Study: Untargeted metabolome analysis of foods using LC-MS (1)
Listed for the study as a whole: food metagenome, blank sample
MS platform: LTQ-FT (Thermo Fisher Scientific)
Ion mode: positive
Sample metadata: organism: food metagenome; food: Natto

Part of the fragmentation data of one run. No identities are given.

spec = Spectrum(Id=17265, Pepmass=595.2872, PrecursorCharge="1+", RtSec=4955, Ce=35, peakList=[(577.2326, 1000), (463.3879, 318), (482.4208, 316), (408.6772, 284), (440.8707, 249), (335.3990, 152), (516.3690, 105), (559.2209, 101), (345.8992, 94), (509.5575, 76), (459.3013, 59), (412.3865, 58), (245.2960, 50)])

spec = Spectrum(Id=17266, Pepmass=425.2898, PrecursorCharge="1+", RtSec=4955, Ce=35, peakList=[(359.3353, 1000), (341.1343, 473), (371.2420, 220), (389.3793, 176), (407.2149, 173), (261.0555, 137), (293.3553, 116), (355.6951, 110), (377.4551, 91), (341.7897, 64), (281.2441, 55), (179.0711, 49), (245.3002, 45), (395.4716, 44), (287.2365, 42), (376.3509, 40)])

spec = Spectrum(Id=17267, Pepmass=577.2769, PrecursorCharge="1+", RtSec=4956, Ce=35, peakList=[(335.2834, 1000), (559.3299, 927), (558.6137, 347), (415.2582, 190), (243.2705, 162), (317.2939, 152), (261.2866, 99), (275.1674, 70), (512.4114, 62), (423.2914, 49), (562.5441, 46), (485.8647, 44)])

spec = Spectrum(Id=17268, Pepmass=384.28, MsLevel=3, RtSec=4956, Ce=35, peakList=[(356.2792, 1000), (254.3071, 400), (366.2411, 282), (338.9043, 110), (237.1420, 73), (272.3050, 45)])

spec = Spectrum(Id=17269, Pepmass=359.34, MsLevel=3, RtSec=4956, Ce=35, peakList=[(341.3163, 1000), (331.3106, 330), (313.3883, 229), (257.1166, 223), (315.2851, 166), (323.3652, 125), (291.4522, 91), (289.1086, 77), (277.2082, 76), (295.2019, 73), (239.2191, 72), (191.3918, 71), (299.5854, 50), (193.1640, 46), (212.9954, 46), (350.8301, 46), (185.5058, 44), (269.5372, 41)])

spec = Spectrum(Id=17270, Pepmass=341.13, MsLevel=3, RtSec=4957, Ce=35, peakList=[(295.4477, 1000), (225.1459, 677), (239.4129, 567), (323.2897, 529), (197.1082, 398), (211.3441, 373), (195.4748, 184), (223.2032, 173), (228.9591, 173), (254.9568, 137), (253.4228, 125), (305.3393, 113)])

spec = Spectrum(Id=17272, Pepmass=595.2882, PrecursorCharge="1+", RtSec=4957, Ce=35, peakList=[(577.4291, 1000), (576.4966, 564), (335.2156, 490), (558.8431, 476), (578.1102, 278), (524.5335, 267), (551.4766, 226), (538.3008, 173), (439.3735, 161), (440.1848, 144), (283.3442, 143), (578.8587, 138), (572.7278, 137), (556.3538, 131), (498.9621, 129), (475.4331, 125), (585.4683, 116), (462.5063, 107), (562.8799, 106), (430.2025, 98), (469.3251, 96), (341.8204, 93), (477.4279, 91), (377.1755, 90), (325.1549, 87), (458.2507, 84), (503.3183, 82), (413.0463, 78), (471.4381, 76), (491.3737, 73), (525.4534, 73), (379.2313, 73), (426.4565, 65), (464.1183, 64), (514.0246, 63), (211.2169, 61)])

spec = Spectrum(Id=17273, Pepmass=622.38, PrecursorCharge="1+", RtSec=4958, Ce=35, peakList=[(425.2134, 1000), (389.3377, 65), (491.4903, 48)])

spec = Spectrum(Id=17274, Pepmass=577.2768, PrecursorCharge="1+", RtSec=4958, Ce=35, peakList=[(559.3474, 1000), (335.3654, 791), (558.6122, 263), (415.3230, 190), (317.2313, 148), (555.4962, 126), (261.3274, 123), (568.0424, 91), (243.2437, 79), (446.5041, 68), (389.3527, 52), (299.1849, 44), (447.1377, 43)])

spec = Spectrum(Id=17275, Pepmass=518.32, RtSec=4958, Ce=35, peakList=[(500.3940, 1000), (184.0784, 206)])

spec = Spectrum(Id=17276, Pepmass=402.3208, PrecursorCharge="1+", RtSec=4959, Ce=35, peakList=[(384.3481, 1000), (366.4281, 86)])

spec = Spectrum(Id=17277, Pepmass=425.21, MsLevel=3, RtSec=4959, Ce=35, peakList=[(359.3934, 1000), (341.3664, 828), (407.3100, 800), (389.2387, 544), (275.2619, 386), (371.2604, 235), (289.2621, 194), (305.3415, 153), (309.3032, 146), (313.4871, 114), (303.8337, 113), (347.4806, 112), (377.3695, 111), (301.3734, 108), (261.5927, 95), (205.0106, 88), (259.1823, 78), (209.2923, 72), (361.5034, 62), (263.3468, 58), (281.1776, 58), (161.2134, 57), (321.3289, 49), (277.1729, 49), (201.1468, 49), (329.4670, 48), (257.0614, 45), (331.4238, 43)])
